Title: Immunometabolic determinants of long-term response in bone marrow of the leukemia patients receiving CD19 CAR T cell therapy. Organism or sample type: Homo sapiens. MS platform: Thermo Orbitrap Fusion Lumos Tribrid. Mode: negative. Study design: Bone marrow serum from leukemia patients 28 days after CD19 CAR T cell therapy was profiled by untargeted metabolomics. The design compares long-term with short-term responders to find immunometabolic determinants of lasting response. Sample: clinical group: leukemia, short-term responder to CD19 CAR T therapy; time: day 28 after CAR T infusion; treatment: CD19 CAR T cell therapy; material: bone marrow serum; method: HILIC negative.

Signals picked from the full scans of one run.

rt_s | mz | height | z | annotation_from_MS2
218 | 267.073 | 1.6e6 | 1 |
221 | 112.986 | 1.0e7 | - |
221 | 116.929 | 8.9e6 | - |
225 | 116.929 | 8.0e6 | - |
225 | 89.024 | 3.1e6 | - | C3H5O3-
229 | 116.929 | 9.0e6 | 1 |
229 | 117.056 | 8.1e6 | 1 |
229 | 122.084 | 3.2e6 | 1 |
230 | 87.009 | 2.6e6 | - | C3H3O3-
234 | 116.929 | 8.1e6 | - |
234 | 112.052 | 2.2e6 | - |
235 | 112.986 | 1.0e7 | - |
241 | 117.056 | 6.1e6 | - |
242 | 214.022 | 1.6e6 | 1 |
243 | 380.007 | 1.8e6 | 1 |
244 | 303.060 | 2.3e7 | 1 | C10H7N8O4-
244 | 325.042 | 3.6e6 | 1 | C10H6N8NaO4-
246 | 151.026 | 2.5e8 | 1 |
247 | 87.009 | 6.7e6 | - | C3H3O3-
247 | 152.023 | 3.4e6 | 1 |
248 | 151.032 | 4.9e6 | 1 |
248 | 250.951 | 2.7e6 | 1 |
248 | 151.030 | 4.5e6 | 1 |
248 | 265.019 | 2.6e6 | 1 |
249 | 151.033 | 2.7e6 | 1 |
251 | 112.986 | 1.2e7 | - |
251 | 117.056 | 3.8e6 | - |
255 | 243.062 | 2.2e7 | 1 | C9H11N2O6-
255 | 112.986 | 1.2e7 | - |
258 | 112.052 | 2.2e7 | 1 |
258 | 331.078 | 1.0e7 | 1 |
259 | 279.039 | 2.7e6 | 1 |
259 | 306.058 | 1.9e6 | 1 |
261 | 245.078 | 3.7e6 | 1 |
261 | 112.986 | 1.1e7 | - |
261 | 333.094 | 1.5e6 | 1 |
263 | 112.986 | 1.0e7 | - |
264 | 116.928 | 7.8e6 | - |
265 | 136.034 | 1.5e6 | - |
268 | 135.031 | 2.7e7 | - | C5H3N4O-
270 | 112.986 | 1.1e7 | - |
270 | 116.929 | 6.4e6 | - |
272 | 116.928 | 7.3e6 | - |
275 | 116.928 | 6.6e6 | - |
276 | 112.986 | 1.1e7 | - |
280 | 112.986 | 1.0e7 | - |
281 | 87.009 | 3.5e7 | 1 | C3H3O3-
281 | 293.176 | 3.9e6 | - | C17H25O4-
282 | 116.929 | 5.5e6 | - |
283 | 197.007 | 2.0e6 | - |
283 | 255.968 | 1.5e6 | - |
286 | 112.986 | 1.1e7 | - |
286 | 582.342 | 2.5e6 | 1 |
287 | 112.986 | 9.8e6 | - |
292 | 112.986 | 1.1e7 | - |
298 | 141.017 | 1.9e6 | - | C4H6NaO4-
302 | 426.055 | 1.9e6 | - |
308 | 73.029 | 2.0e6 | - |
310 | 582.378 | 4.7e6 | 1 | LPC 18:0, C26H54NO7P [M+CH3COO]-
311 | 112.986 | 8.3e6 | - |
312 | 580.362 | 3.6e6 | 1 | C28H55NO9P-
315 | 578.347 | 4.1e6 | 1 |
315 | 554.346 | 2.7e7 | 1 | C26H53NO9P-
315 | 480.310 | 8.7e6 | 1 | C23H47NO7P-
317 | 353.161 | 2.7e7 | 1 | C18H25O7-
318 | 761.582 | 1.6e6 | 1 |
322 | 283.068 | 2.9e6 | 1 |
323 | 112.986 | 8.3e6 | - |
324 | 163.061 | 2.1e6 | 1 | C6H11O5-
325 | 223.082 | 1.0e7 | 1 |
325 | 103.040 | 7.0e6 | 1 | C4H7O3-
327 | 582.378 | 1.4e7 | 1 | LPC 18:0, C26H54NO7P [M+CH3COO]-
327 | 508.341 | 3.7e6 | 1 | C25H51NO7P-
327 | 602.347 | 3.1e6 | 1 |
327 | 604.362 | 1.5e6 | 1 |
328 | 580.362 | 1.1e7 | 1 | C28H55NO9P-
328 | 506.325 | 2.9e6 | 1 |
330 | 578.347 | 1.5e7 | 1 |
330 | 504.310 | 4.3e6 | 1 | C25H47NO7P-
330 | 554.346 | 9.3e7 | 1 | C26H53NO9P-
330 | 480.310 | 3.1e7 | 1 | C23H47NO7P-
330 | 103.040 | 1.5e7 | - | C4H7O3-
330 | 89.024 | 3.1e6 | - | C3H5O3-
330 | 109.041 | 2.9e6 | 1 | C5H5N2O-
330 | 73.029 | 1.8e6 | - |
330 | 283.103 | 1.7e6 | 1 | C10H19O9-
331 | 552.331 | 3.0e6 | 1 |
332 | 112.986 | 8.3e6 | - |
332 | 478.294 | 1.8e6 | 1 | LPE 18:1, C23H46NO7P [M-H]-
333 | 151.026 | 1.5e7 | 1 |
333 | 109.041 | 2.2e6 | - | C5H5N2O-
333 | 116.929 | 2.4e6 | - |
333 | 526.316 | 1.4e6 | 1 |
334 | 524.279 | 3.1e6 | 1 | LPE 22:6, C27H44NO7P [M-H]-
334 | 500.279 | 5.4e6 | 1 |
334 | 480.310 | 4.5e6 | 1 |
335 | 478.294 | 4.6e6 | 1 | LPE 18:1, C23H46NO7P [M-H]-
335 | 449.255 | 2.1e6 | 1 |
336 | 476.278 | 7.0e6 | 1 | LPE 18:2, C23H44NO7P [M-H]-
337 | 452.279 | 7.2e6 | 1 | LPE 16:0, C21H44NO7P [M-H]-
339 | 216.034 | 1.7e6 | 1 |
340 | 103.040 | 2.9e7 | 1 | C4H7O3-
340 | 271.999 | 1.6e6 | 1 |
341 | 103.040 | 3.1e7 | 1 | C4H7O3-
341 | 369.155 | 2.9e6 | 1 | C18H25O8-
343 | 254.623 | 2.4e6 | 2 |
344 | 112.986 | 5.7e6 | - |
344 | 224.079 | 2.1e6 | 1 |
345 | 116.928 | 3.2e6 | - |
346 | 448.307 | 7.5e6 | 1 |
347 | 89.025 | 2.3e6 | - | C3H5O3-
348 | 369.156 | 1.5e6 | 1 | C18H25O8-
349 | 222.135 | 2.1e6 | 1 |
349 | 448.307 | 9.1e6 | 1 |
350 | 112.986 | 6.5e6 | - |
353 | 124.991 | 2.2e6 | 1 |
353 | 197.808 | 1.8e6 | - |
353 | 195.811 | 1.5e6 | 1 |
353 | 134.895 | 1.9e7 | 1 |
353 | 181.051 | 4.4e6 | 1 | C9H9O4-
353 | 135.895 | 2.2e6 | 1 |
353 | 92.928 | 1.6e6 | - |
354 | 116.929 | 2.1e6 | - |
366 | 89.024 | 6.2e6 | - | C3H5O3-
368 | 158.939 | 1.7e6 | - |
368 | 263.104 | 2.5e6 | 1 | Phenylacetylglutamine, C13H16N2O4 [M-H]-
372 | 411.055 | 1.6e6 | 1 |
372 | 428.077 | 2.5e6 | 1 |
372 | 263.104 | 1.9e6 | 1 | Phenylacetylglutamine, C13H16N2O4 [M-H]-
373 | 269.055 | 2.8e6 | 1 | C8H14ClN2O6-
373 | 543.298 | 2.3e6 | 1 |
373 | 92.928 | 1.5e6 | - |
377 | 135.895 | 3.7e6 | 1 |
377 | 134.895 | 3.2e7 | 1 |
377 | 132.900 | 1.7e6 | - |
378 | 92.928 | 1.6e6 | - |
378 | 116.929 | 4.6e6 | - |
380 | 243.062 | 1.3e7 | 1 | Pseudouridine, C9H12N2O6 [M-H]-
381 | 195.811 | 2.7e6 | - |
382 | 89.024 | 2.3e8 | 1 | C3H5O3-
382 | 197.808 | 3.5e6 | 1 |
382 | 187.042 | 3.5e6 | 1 |
382 | 243.968 | 3.0e6 | 1 |
382 | 528.264 | 1.7e6 | 1 |
382 | 90.027 | 9.1e6 | 1 |
384 | 90.027 | 6.4e6 | - |
388 | 116.929 | 4.5e6 | - |
388 | 90.028 | 1.6e6 | - |
389 | 218.103 | 3.4e6 | 1 |
392 | 89.024 | 3.5e7 | - | C3H5O3-
392 | 165.075 | 2.2e7 | 1 |
392 | 164.072 | 1.5e7 | - |
392 | 287.994 | 4.1e6 | - |
392 | 203.083 | 3.4e6 | 1 | Tryptophan, C11H12N2O2 [M-H]-
392 | 189.040 | 6.8e6 | 1 |
393 | 130.087 | 2.4e6 | - | C6H12NO2-
393 | 257.035 | 1.6e6 | 1 | C8H9N4O4S-
393 | 119.035 | 3.6e6 | 1 |
393 | 158.939 | 1.5e6 | 1 |
395 | 255.087 | 1.9e6 | 1 | C12H15O6-
396 | 103.004 | 3.2e6 | 1 |
397 | 130.087 | 1.2e7 | 1 | C6H12NO2-
397 | 104.010 | 1.6e6 | - |
397 | 89.024 | 1.9e7 | - | C3H5O3-
398 | 215.033 | 4.4e6 | 1 |
407 | 112.986 | 5.0e6 | - |
407 | 130.087 | 3.7e6 | - | C6H12NO2-
408 | 350.039 | 3.7e6 | 1 | C13H12N5O3S2-
408 | 394.028 | 2.9e6 | 1 |
408 | 239.024 | 2.9e6 | 1 | C8H7N4O3S-
410 | 112.986 | 6.6e6 | 1 |
413 | 450.922 | 6.6e6 | 1 |
413 | 548.900 | 1.7e6 | 1 |
414 | 156.991 | 1.2e8 | 1 |
414 | 352.945 | 1.2e7 | 1 |
414 | 254.968 | 5.4e6 | 1 |
417 | 112.986 | 3.0e6 | - |
419 | 148.044 | 2.2e6 | - |
420 | 112.986 | 6.4e6 | - |
424 | 112.986 | 5.6e6 | - |
425 | 116.928 | 1.5e6 | - |
433 | 113.024 | 4.5e6 | - |
434 | 215.033 | 1.8e7 | 1 |
434 | 287.994 | 3.8e6 | 1 |
434 | 71.014 | 2.7e6 | - |
434 | 146.082 | 2.5e6 | 1 | C6H12NO3-
434 | 242.052 | 2.8e6 | 1 |
435 | 89.024 | 2.0e7 | - | C3H5O3-
435 | 269.088 | 2.0e6 | 1 | C9H17O9-
435 | 179.056 | 1.8e7 | 1 |
435 | 119.035 | 4.0e6 | 1 |
436 | 124.122 | 4.4e7 | 1 |
436 | 116.072 | 1.1e7 | 1 | C5H10NO2-
436 | 304.185 | 9.0e6 | 1 |
436 | 113.024 | 7.0e6 | 1 |
436 | 101.024 | 5.0e6 | 1 |
436 | 143.035 | 4.4e6 | 1 |
436 | 161.046 | 3.9e6 | 1 |
436 | 296.135 | 2.1e6 | 1 | C11H22NO8-
436 | 131.035 | 1.5e6 | 1 |
436 | 89.024 | 2.0e7 | - | C3H5O3-
436 | 271.233 | 1.4e6 | - |
437 | 206.125 | 1.6e7 | 1 |
437 | 370.131 | 3.3e6 | 1 |
437 | 288.128 | 2.9e6 | 1 |
437 | 452.135 | 2.6e6 | 1 |
437 | 198.075 | 2.6e6 | 1 |
439 | 239.077 | 2.8e6 | 1 | C8H15O8-
439 | 171.028 | 2.4e6 | - | C5H8NaO5-
439 | 101.024 | 2.2e6 | - |
440 | 124.122 | 4.3e6 | - |
441 | 127.001 | 2.8e6 | - |
441 | 141.017 | 6.6e8 | 1 |
441 | 469.029 | 1.0e8 | 1 |
441 | 89.025 | 9.7e6 | - | C3H5O3-
441 | 373.011 | 1.6e6 | 1 |
441 | 291.008 | 1.5e6 | 1 |
442 | 305.023 | 2.4e8 | 1 |
442 | 387.026 | 2.0e8 | 1 |
442 | 223.020 | 9.7e7 | 1 |
442 | 551.033 | 5.2e7 | 1 |
442 | 633.036 | 2.4e7 | 1 |
442 | 715.039 | 1.2e7 | 1 |
442 | 182.032 | 4.0e6 | - | C5H4N5O3-
442 | 797.042 | 3.2e6 | 1 |
443 | 141.010 | 4.5e6 | - |
443 | 124.007 | 2.6e6 | - | C2H7NO3S [M-H]-
444 | 141.023 | 1.0e7 | - |
444 | 141.024 | 5.5e6 | - |
444 | 141.026 | 2.1e6 | - |
445 | 89.024 | 1.1e7 | - | C3H5O3-
448 | 89.024 | 6.2e6 | - | C3H5O3-
448 | 210.038 | 1.8e6 | 1 |
449 | 128.035 | 3.7e6 | - | C5H6NO3-
449 | 77.055 | 1.4e6 | - |
450 | 121.044 | 4.6e7 | 1 |
450 | 225.029 | 6.3e6 | 1 |
450 | 307.032 | 3.1e6 | 1 |
450 | 121.044 | 7.5e7 | 1 |
450 | 77.055 | 7.9e6 | 1 |
450 | 265.078 | 5.6e6 | 1 |
450 | 203.047 | 3.1e6 | 1 |
450 | 309.042 | 2.5e6 | 1 |
450 | 287.060 | 1.8e6 | 1 |
450 | 120.038 | 1.4e6 | - |
452 | 387.026 | 1.1e7 | 1 |
452 | 469.029 | 4.8e6 | 1 |
453 | 551.033 | 2.0e6 | 1 |
454 | 119.017 | 1.5e6 | - |
455 | 124.122 | 1.9e6 | - |
456 | 121.044 | 1.8e7 | 1 |
456 | 225.029 | 2.7e6 | 1 |
456 | 77.055 | 1.9e6 | - |
456 | 307.032 | 1.5e6 | 1 |
457 | 89.024 | 6.1e6 | - | C3H5O3-
457 | 117.019 | 2.8e6 | 1 |
458 | 221.031 | 2.1e6 | 1 |
464 | 287.052 | 2.8e6 | 1 |
465 | 112.986 | 4.2e6 | - |
471 | 89.025 | 5.0e6 | - | C3H5O3-
477 | 112.986 | 6.3e6 | - |
478 | 89.024 | 6.7e6 | 1 | C3H5O3-
478 | 130.051 | 4.0e6 | 1 | C5H8NO3-
478 | 220.119 | 1.8e6 | 1 |
479 | 88.040 | 1.6e7 | 1 | C3H6NO2-
479 | 119.017 | 2.3e6 | 1 |
479 | 287.994 | 2.2e6 | 1 |
479 | 170.043 | 2.0e6 | 1 |
482 | 283.114 | 1.6e6 | 1 |
482 | 212.065 | 1.6e6 | 1 |
491 | 112.986 | 6.4e6 | - |
491 | 200.054 | 1.8e6 | 1 |
491 | 259.091 | 3.7e6 | 1 |
492 | 118.051 | 8.2e6 | 1 | C4H8NO3-
495 | 112.986 | 5.8e6 | - |
497 | 118.051 | 1.8e6 | - | C4H8NO3-
499 | 74.025 | 2.3e6 | 1 |
499 | 172.958 | 2.8e6 | - |
499 | 74.025 | 2.1e6 | 1 |
500 | 145.014 | 1.7e6 | 1 |
504 | 112.986 | 6.6e6 | - |
505 | 89.024 | 5.9e6 | - | C3H5O3-
506 | 112.986 | 6.6e6 | - |
508 | 227.065 | 1.8e6 | 1 |
508 | 128.035 | 1.4e6 | 1 |
509 | 402.165 | 3.1e6 | 1 | C18H23F3N3O4-
509 | 242.080 | 2.4e6 | 1 | C7H17NO6P-
509 | 316.117 | 1.8e6 | 1 | C10H23NO8P-
509 | 145.062 | 9.2e7 | 1 | C5H9N2O3-
509 | 127.051 | 6.4e6 | 1 | C5H7N2O2-
510 | 313.113 | 1.2e7 | 1 | C10H18N4NaO6-
511 | 481.164 | 1.8e6 | 1 |
513 | 104.035 | 1.3e7 | 1 | C3H7NO3 [M-H]-
513 | 89.024 | 6.0e6 | - | C3H5O3-
513 | 272.086 | 2.8e6 | 1 |
513 | 446.152 | 9.6e6 | 1 |
513 | 487.178 | 2.9e6 | 1 |
513 | 231.060 | 2.7e6 | 1 |
514 | 104.035 | 1.5e7 | 1 | C3H7NO3 [M-H]-
514 | 74.025 | 1.5e6 | 1 |
515 | 104.035 | 7.2e6 | - | C3H7NO3 [M-H]-
516 | 112.986 | 6.6e6 | - |
517 | 131.046 | 9.4e6 | 1 |
517 | 179.056 | 8.0e6 | 1 | C6H11O6-
517 | 239.077 | 6.0e6 | 1 | C8H15O8-
517 | 215.033 | 1.9e6 | 1 |
517 | 113.036 | 1.5e6 | 1 |
518 | 89.024 | 6.0e6 | - | C3H5O3-
518 | 473.163 | 4.1e6 | 1 |
518 | 377.086 | 3.6e6 | 1 |
518 | 161.046 | 2.2e6 | 1 |
518 | 221.067 | 1.8e6 | 1 |
518 | 341.109 | 1.7e6 | 1 |
519 | 404.105 | 1.9e6 | 1 |
520 | 214.049 | 3.2e6 | 1 | C5H13NO6P-
521 | 112.986 | 6.8e6 | - |
521 | 174.088 | 5.6e6 | 1 |
521 | 131.083 | 5.3e6 | 1 | C5H11N2O2-
521 | 89.025 | 4.8e6 | - | C3H5O3-
522 | 112.986 | 6.1e6 | - |
524 | 172.958 | 2.2e6 | - |
525 | 112.986 | 6.9e6 | 1 |
526 | 89.024 | 5.7e6 | - | C3H5O3-
527 | 232.925 | 1.4e6 | - |
529 | 101.024 | 4.9e6 | 1 | C4H5O3-
530 | 101.025 | 4.7e6 | 1 | C4H5O3-
530 | 112.986 | 3.3e6 | - |
532 | 89.024 | 5.7e6 | - | C3H5O3-
534 | 112.986 | 6.5e6 | - |
534 | 262.104 | 3.5e6 | 1 |
534 | 193.035 | 1.9e6 | - | C6H9O7-
535 | 172.958 | 1.6e6 | - |
535 | 89.024 | 5.7e6 | - | C3H5O3-
535 | 154.062 | 4.4e6 | 1 | C6H8N3O2-
537 | 146.046 | 4.1e7 | 1 | C5H8NO4-
537 | 128.035 | 3.8e6 | 1 | C5H6NO3-
537 | 315.081 | 3.7e6 | - |
537 | 102.056 | 3.5e6 | 1 | C4H8NO2-
538 | 244.023 | 2.2e6 | - | C5H11NO8P-
538 | 266.005 | 1.6e6 | 1 |
538 | 78.959 | 1.1e7 | - |
539 | 96.970 | 1.8e7 | 1 |
539 | 194.947 | 1.0e7 | 1 |
539 | 78.959 | 9.4e6 | - |
539 | 176.936 | 7.1e6 | - |
539 | 135.030 | 4.1e6 | 1 |
539 | 292.924 | 2.1e6 | - |
540 | 314.906 | 1.5e6 | - |
540 | 216.928 | 1.5e6 | - |
542 | 195.045 | 6.4e6 | 1 |
543 | 291.083 | 6.3e6 | 1 | EDTA, C10H16N2O8 [M-H]-
543 | 132.030 | 3.4e6 | 1 | C4H6NO4-
543 | 133.014 | 1.4e6 | 1 | Malic acid, C4H6O5 [M-H]-
544 | 352.997 | 7.6e6 | 1 |
544 | 356.993 | 2.7e6 | 1 |
546 | 344.005 | 2.0e6 | - |
549 | 96.970 | 2.2e6 | - | H2O4P-
553 | 89.024 | 6.7e6 | - | C3H5O3-
555 | 343.995 | 3.7e8 | 1 |
555 | 342.000 | 2.5e7 | 1 |
555 | 300.005 | 7.3e6 | 1 |
556 | 112.937 | 6.1e6 | - |
556 | 173.104 | 3.4e6 | 1 | C6H13N4O2-
557 | 96.960 | 5.5e6 | - |
557 | 145.098 | 8.8e6 | - |
558 | 347.002 | 1.9e6 | - |
559 | 96.960 | 4.6e7 | - |
559 | 195.045 | 2.9e7 | 1 |
559 | 191.020 | 1.2e7 | 1 | Citric acid, C6H8O7 [M-H]-
559 | 194.928 | 1.1e7 | - |
559 | 98.956 | 2.0e6 | - |
559 | 389.051 | 4.1e6 | - |
560 | 131.083 | 2.7e6 | 1 | C5H11N2O2-
560 | 343.970 | 1.8e6 | - |
561 | 313.053 | 3.5e7 | 1 |
561 | 201.026 | 6.6e6 | - |
562 | 329.031 | 8.4e7 | 1 |
562 | 291.083 | 6.4e7 | 1 |
562 | 164.012 | 3.5e6 | - |
562 | 344.005 | 2.3e6 | - |
562 | 333.024 | 1.6e6 | - |
563 | 89.024 | 5.9e6 | - | C3H5O3-
564 | 112.986 | 4.0e6 | - |
565 | 296.038 | 6.2e6 | 1 | C8H14N3O5S2-
566 | 239.017 | 9.6e6 | 1 | Cystine, C6H12N2O4S2 [M-H]-
567 | 112.986 | 4.6e6 | - |
578 | 112.986 | 3.9e6 | - |
582 | 359.015 | 1.5e6 | 1 |
582 | 202.027 | 1.4e6 | - |
586 | 112.986 | 2.9e6 | - |
594 | 112.986 | 3.6e6 | - |
595 | 89.024 | 5.7e6 | - | C3H5O3-
600 | 89.025 | 4.9e6 | - | C3H5O3-
606 | 112.986 | 2.8e6 | - |
610 | 217.003 | 4.8e7 | 1 |
610 | 374.992 | 7.7e6 | 1 |
613 | 232.975 | 2.0e6 | 1 |
624 | 112.986 | 4.1e6 | - |
630 | 89.024 | 5.3e6 | - | C3H5O3-
635 | 112.986 | 5.1e6 | - |
